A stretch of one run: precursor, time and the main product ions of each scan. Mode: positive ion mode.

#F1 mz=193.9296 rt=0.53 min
[
[193.9300:11]
[188.9244:16]
[170.9138:7]
[135.0438:100]
[107.0490:4]
[84.9596:4]
[58.0655:27]
]

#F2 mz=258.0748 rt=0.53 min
[
[218.0699:5]
[209.8630:4]
[169.1784:3]
[164.0227:20]
[150.1842:4]
[146.0124:6]
[132.8266:4]
[128.0014:5]
[124.9996:5]
[104.1069:100]
[86.0963:5]
]

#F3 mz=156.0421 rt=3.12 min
[
[156.0420:100]
[132.9595:3]
[131.9740:17]
[130.0626:11]
[115.9638:14]
[114.9648:4]
[113.9637:33]
[93.0621:2]
[90.9476:6]
[90.0045:2]
[74.9376:3]
[74.0965:23]
[72.9373:32]
]

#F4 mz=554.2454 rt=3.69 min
[
[554.2457:100]
[536.2338:21]
[519.2234:6]
[518.2250:9]
[381.2798:5]
[379.2268:5]
[55.0375:4]
]

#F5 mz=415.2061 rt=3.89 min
[
[415.2062:100]
[397.1956:20]
[379.1889:1]
[353.1691:1]
[317.2140:1]
[313.1367:1]
[295.1288:1]
[173.1046:1]
[129.0285:5]
[69.8974:1]
[62.9820:1]
]

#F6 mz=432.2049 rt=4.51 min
[
[409.1903:55]
[392.1829:8]
[391.1787:100]
[373.1684:37]
[355.1595:6]
[347.1882:5]
[321.1740:15]
[283.1220:4]
[283.0841:15]
[265.1101:4]
[265.0736:15]
[201.0426:5]
[183.0330:6]
[104.8819:4]
]

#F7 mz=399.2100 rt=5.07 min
[
[399.2115:100]
[381.2041:11]
[298.0469:7]
[129.0546:8]
[89.0599:11]
[80.9483:7]
[73.0873:7]
[66.9904:7]
]

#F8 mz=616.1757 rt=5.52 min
[
[616.1759:100]
[558.1655:6]
[557.1627:48]
[498.1489:16]
]

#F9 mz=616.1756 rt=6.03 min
[
[616.1757:100]
[558.1631:6]
[557.1616:57]
[498.1509:13]
[297.1742:3]
[238.8669:3]
[237.8324:3]
[121.8751:3]
[104.1068:14]
]

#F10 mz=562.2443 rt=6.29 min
[
[532.2312:10]
[476.2170:15]
[475.2130:100]
[457.2005:29]
[419.1923:3]
[401.1761:3]
[228.9787:12]
[210.9677:20]
[192.9580:4]
[184.0730:17]
[172.9518:15]
[154.9414:15]
[136.9309:3]
[86.0966:3]
]

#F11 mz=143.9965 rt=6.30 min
[
[122.0191:100]
[121.9660:67]
[120.9648:11]
[120.0235:15]
[116.9717:7]
[103.9550:10]
[102.9702:14]
[97.0075:5]
[88.0230:5]
[84.9597:95]
[79.0180:19]
[62.9294:9]
]

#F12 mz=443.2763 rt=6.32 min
[
[443.2768:100]
[393.2209:4]
[268.0616:4]
[170.1789:4]
[85.0285:17]
[83.0747:3]
[75.0697:4]
]

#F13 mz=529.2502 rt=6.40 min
[
[529.2495:28]
[465.1670:4]
[438.2073:11]
[437.2032:83]
[313.2732:9]
[271.0158:4]
[234.9950:4]
[226.9400:4]
[216.9849:10]
[214.9893:15]
[198.9740:100]
[124.9371:4]
]

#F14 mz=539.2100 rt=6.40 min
[
[539.2087:8]
[465.1694:14]
[430.8193:6]
[369.0626:6]
[313.2721:49]
[300.9760:71]
[282.9679:10]
[264.9556:12]
[252.9556:13]
[249.9552:6]
[244.9511:100]
[226.9402:91]
[214.9408:26]
[208.9291:7]
[196.9299:10]
[188.9240:29]
[170.9139:13]
[71.0859:6]
[67.0305:5]
[61.0526:7]
]

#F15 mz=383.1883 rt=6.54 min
[
[383.1898:21]
[366.1802:13]
[365.1782:100]
[287.2492:3]
[209.0487:12]
[123.0119:3]
[80.9477:4]
[62.8854:3]
[56.9653:15]
]

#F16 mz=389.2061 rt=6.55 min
[
[389.2054:100]
[376.9691:7]
[305.2213:6]
[172.9863:6]
[157.9595:6]
[102.1225:6]
[62.9822:53]
]

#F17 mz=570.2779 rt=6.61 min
[
[483.2452:100]
[465.2362:10]
[293.3528:6]
[253.9713:6]
[146.9816:7]
[142.9479:36]
[124.9374:72]
[124.1159:5]
[104.1072:29]
[97.0758:5]
[66.0233:5]
]

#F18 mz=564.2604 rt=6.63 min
[
[478.2334:12]
[477.2272:100]
[341.2348:7]
[267.9897:6]
[228.9783:29]
[210.9675:27]
[192.9577:6]
[184.0734:26]
[172.9516:37]
[154.9415:49]
[136.9311:8]
]

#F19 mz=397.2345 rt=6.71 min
[
[397.2361:100]
[203.0025:5]
[185.9340:5]
[119.0855:12]
[85.0283:6]
[76.8991:4]
]

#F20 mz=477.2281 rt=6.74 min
[
[477.2282:100]
[459.2171:6]
[421.2025:4]
[356.1039:3]
[323.2236:3]
[315.0451:3]
[246.9880:5]
[228.9780:41]
[210.9674:44]
[192.9570:4]
[190.9626:10]
[180.0883:2]
[172.9521:70]
[154.9416:48]
[136.9308:32]
[74.9168:2]
]

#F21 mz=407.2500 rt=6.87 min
[
[169.0259:100]
[149.1321:3]
[136.0425:3]
[135.1160:3]
[112.9997:43]
[109.1010:3]
[95.0854:5]
[81.0700:14]
[71.0858:5]
[69.0700:3]
[57.0703:3]
]

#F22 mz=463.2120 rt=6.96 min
[
[463.2144:13]
[449.1966:13]
[326.0956:7]
[303.3255:9]
[242.9936:12]
[224.9838:26]
[210.9696:8]
[207.1345:7]
[204.9779:25]
[186.9674:100]
[168.9572:44]
[155.8916:6]
[150.9473:7]
[80.9480:7]
[63.9348:6]
]

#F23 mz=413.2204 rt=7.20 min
[
[367.2149:15]
[329.1995:12]
[312.1917:4]
[311.1884:100]
[293.1780:40]
]

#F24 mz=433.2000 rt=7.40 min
[
[369.9531:5]
[360.1686:9]
[359.1667:100]
[178.9781:7]
[169.0263:25]
[124.8369:5]
[112.9999:6]
[90.9480:6]
[72.9374:18]
[55.9349:4]
]

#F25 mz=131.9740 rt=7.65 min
[
[131.9742:3]
[121.9661:26]
[117.9595:9]
[116.9714:4]
[115.9639:17]
[113.9636:9]
[98.0072:22]
[97.0095:42]
[90.9032:44]
[89.0019:47]
[88.0042:100]
[87.0042:3]
[72.9374:17]
[62.9293:27]
]

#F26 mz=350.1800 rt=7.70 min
[
[333.8730:3]
[328.1632:5]
[327.1613:86]
[325.1428:5]
[310.1535:4]
[309.1501:100]
[307.1346:46]
[305.1195:12]
[257.0834:4]
[145.1504:3]
[90.9476:5]
[72.9372:3]
]

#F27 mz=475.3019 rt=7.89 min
[
[419.2353:15]
[364.1756:11]
[363.1717:100]
[341.3049:9]
[307.1089:72]
[252.0497:4]
[251.0465:73]
[134.9814:19]
[57.0704:19]
]

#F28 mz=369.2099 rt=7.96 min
[
[369.2101:100]
[306.0420:3]
[56.9654:3]
]

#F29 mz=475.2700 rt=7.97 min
[
[436.7483:10]
[393.1030:11]
[363.1725:100]
[341.3057:41]
[325.2901:11]
[307.1096:53]
[251.0457:73]
[237.8560:9]
[209.0177:13]
[172.9001:9]
[160.8565:11]
[134.9816:60]
[80.9478:10]
[80.0541:8]
[57.0704:18]
]

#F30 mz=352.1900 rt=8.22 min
[
[347.1878:28]
[330.1808:6]
[329.1774:100]
[327.1638:10]
[311.1660:17]
[309.1511:36]
[307.1339:34]
[121.8421:4]
[109.0110:4]
[72.9370:4]
[70.9583:3]
]

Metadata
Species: Mus musculus
Instrument: Q Exactive
Preparation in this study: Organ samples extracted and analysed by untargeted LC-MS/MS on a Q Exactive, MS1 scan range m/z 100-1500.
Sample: sex: female
Data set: ABX 3D Mouse Plates 22-28
Accession: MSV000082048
